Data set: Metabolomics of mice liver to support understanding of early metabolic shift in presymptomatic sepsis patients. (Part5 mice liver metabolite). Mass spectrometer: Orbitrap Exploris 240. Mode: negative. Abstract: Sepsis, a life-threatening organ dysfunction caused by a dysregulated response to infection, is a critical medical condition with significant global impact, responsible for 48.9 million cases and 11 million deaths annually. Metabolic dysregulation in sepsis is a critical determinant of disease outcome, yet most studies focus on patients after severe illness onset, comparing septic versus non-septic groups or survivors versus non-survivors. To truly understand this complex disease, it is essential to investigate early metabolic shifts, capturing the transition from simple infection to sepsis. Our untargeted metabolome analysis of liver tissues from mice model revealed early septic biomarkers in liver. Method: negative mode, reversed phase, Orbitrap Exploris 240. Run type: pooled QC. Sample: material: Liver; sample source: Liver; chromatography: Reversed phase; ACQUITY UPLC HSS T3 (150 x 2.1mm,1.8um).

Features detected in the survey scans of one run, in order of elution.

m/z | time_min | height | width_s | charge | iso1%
165.894 | 10.69 | 4.4e4 | 11 | - | -
385.163 | 10.69 | 4.3e4 | 9 | - | -
131.944 | 10.69 | 4.2e4 | 30 | - | -
86.947 | 10.69 | 3.9e4 | 9 | - | -
292.883 | 10.69 | 3.9e4 | 8 | - | -
513.311 | 10.70 | 7.3e4 | 5 | - | -
219.951 | 10.71 | 1.2e5 | 11 | - | -
200.859 | 10.71 | 1.1e5 | 5 | - | -
212.921 | 10.71 | 7.1e4 | 5 | - | -
235.827 | 10.71 | 6.0e4 | 7 | - | -
285.853 | 10.71 | 5.2e4 | 59 | - | -
142.929 | 10.71 | 5.1e4 | 11 | - | -
223.951 | 10.71 | 4.9e4 | 119 | - | -
321.872 | 10.71 | 4.2e4 | 14 | - | -
350.858 | 10.71 | 4.2e4 | 9 | - | -
197.924 | 10.71 | 4.2e4 | 5 | - | -
123.902 | 10.72 | 2.7e5 | 179 | - | -
223.902 | 10.72 | 1.5e5 | 44 | - | -
579.812 | 10.72 | 4.2e4 | 22 | - | -
89.941 | 10.72 | 4.0e4 | 64 | - | -
507.876 | 10.75 | 4.4e4 | 43 | - | -
754.739 | 10.76 | 4.8e4 | 34 | - | -
278.890 | 10.77 | 4.4e4 | 101 | - | -
256.868 | 10.77 | 4.0e4 | 34 | - | -
340.203 | 10.78 | 4.4e4 | 45 | - | -
451.808 | 10.78 | 4.0e4 | 22 | - | -
321.211 | 10.79 | 6.9e4 | 5 | - | -
289.895 | 10.79 | 4.9e4 | 78 | - | -
519.778 | 10.79 | 4.5e4 | 34 | - | -
522.776 | 10.79 | 4.4e4 | 24 | - | -
302.874 | 10.79 | 4.4e4 | 33 | - | -
452.923 | 10.79 | 4.2e4 | 41 | - | -
372.901 | 10.80 | 4.5e4 | 7 | - | -
557.337 | 10.81 | 6.2e4 | 5 | - | -
288.936 | 10.81 | 4.6e4 | 88 | - | -
673.742 | 10.82 | 4.7e4 | 39 | - | -
426.103 | 10.82 | 4.1e4 | 23 | - | -
117.000 | 10.82 | 4.1e4 | 14 | - | -
159.887 | 10.83 | 3.8e4 | 11 | - | -
462.878 | 10.84 | 9.0e4 | 12 | - | -
224.909 | 10.84 | 4.5e4 | 47 | - | -
518.832 | 10.84 | 3.9e4 | 41 | - | -
175.962 | 10.86 | 8.4e4 | 14 | - | -
165.894 | 10.86 | 5.3e4 | 7 | - | -
124.891 | 10.86 | 5.1e4 | 58 | - | -
597.790 | 10.86 | 4.6e4 | 7 | - | -
86.947 | 10.86 | 4.2e4 | 6 | - | -
228.897 | 10.86 | 4.0e4 | 11 | - | -
102.933 | 10.88 | 1.2e5 | 11 | - | -
464.803 | 10.88 | 4.1e4 | 23 | - | -
309.857 | 10.89 | 4.4e4 | 101 | - | -
146.931 | 10.90 | 8.4e4 | 130 | - | -
738.767 | 10.91 | 5.7e4 | 28 | - | -
325.907 | 10.91 | 3.9e4 | 55 | - | -
319.889 | 10.94 | 3.8e4 | 5 | - | -
754.740 | 10.95 | 4.5e4 | 19 | - | -
544.818 | 10.95 | 4.0e4 | 27 | - | -
305.870 | 10.97 | 4.1e4 | 67 | - | -
793.690 | 10.97 | 4.1e4 | 102 | - | -
209.919 | 10.97 | 4.1e4 | 5 | - | -
496.790 | 10.98 | 4.2e4 | 17 | - | -
624.708 | 10.98 | 4.2e4 | 11 | - | -
266.896 | 11.00 | 4.3e4 | 115 | - | -
199.887 | 11.00 | 4.0e4 | 53 | - | -
654.805 | 11.00 | 3.9e4 | 16 | - | -
622.761 | 11.01 | 5.5e4 | 51 | - | -
155.897 | 11.01 | 3.9e4 | 67 | - | -
200.859 | 11.02 | 2.2e5 | 3 | - | -
145.924 | 11.02 | 1.8e5 | 3 | - | -
134.895 | 11.02 | 1.6e5 | 3 | - | -
212.911 | 11.02 | 1.5e5 | 3 | - | -
219.951 | 11.02 | 1.4e5 | 16 | - | -
83.931 | 11.02 | 1.4e5 | 3 | - | -
86.947 | 11.02 | 6.7e4 | 7 | - | -
244.884 | 11.02 | 6.3e4 | 55 | - | -
350.858 | 11.02 | 6.0e4 | 20 | - | -
136.892 | 11.02 | 5.9e4 | 3 | - | -
312.836 | 11.02 | 5.7e4 | 6 | - | -
114.949 | 11.02 | 5.0e4 | 11 | - | -
162.934 | 11.02 | 4.6e4 | 19 | - | -
342.854 | 11.02 | 4.2e4 | 45 | - | -
102.942 | 11.02 | 3.8e4 | 5 | - | -
136.906 | 11.04 | 3.9e4 | 86 | - | -
250.884 | 11.05 | 4.1e4 | 67 | - | -
372.901 | 11.05 | 4.0e4 | 28 | - | -
251.938 | 11.08 | 4.8e4 | 98 | - | -
102.934 | 11.09 | 8.6e4 | 11 | - | -
474.780 | 11.09 | 4.0e4 | 20 | - | -
518.832 | 11.09 | 3.9e4 | 9 | - | -
463.890 | 11.10 | 3.8e4 | 5 | - | -
561.865 | 11.12 | 5.3e4 | 27 | - | -
346.863 | 11.14 | 4.7e4 | 144 | - | -
557.813 | 11.14 | 4.3e4 | 11 | - | -
101.981 | 11.15 | 5.2e4 | 84 | - | -
141.936 | 11.15 | 4.4e4 | 20 | - | -
176.949 | 11.15 | 4.1e4 | 14 | - | -
160.893 | 11.16 | 4.0e4 | 74 | - | -
223.902 | 11.17 | 1.4e5 | 24 | - | -
312.837 | 11.20 | 4.6e4 | 5 | - | -
174.952 | 11.20 | 4.4e4 | 24 | - | -
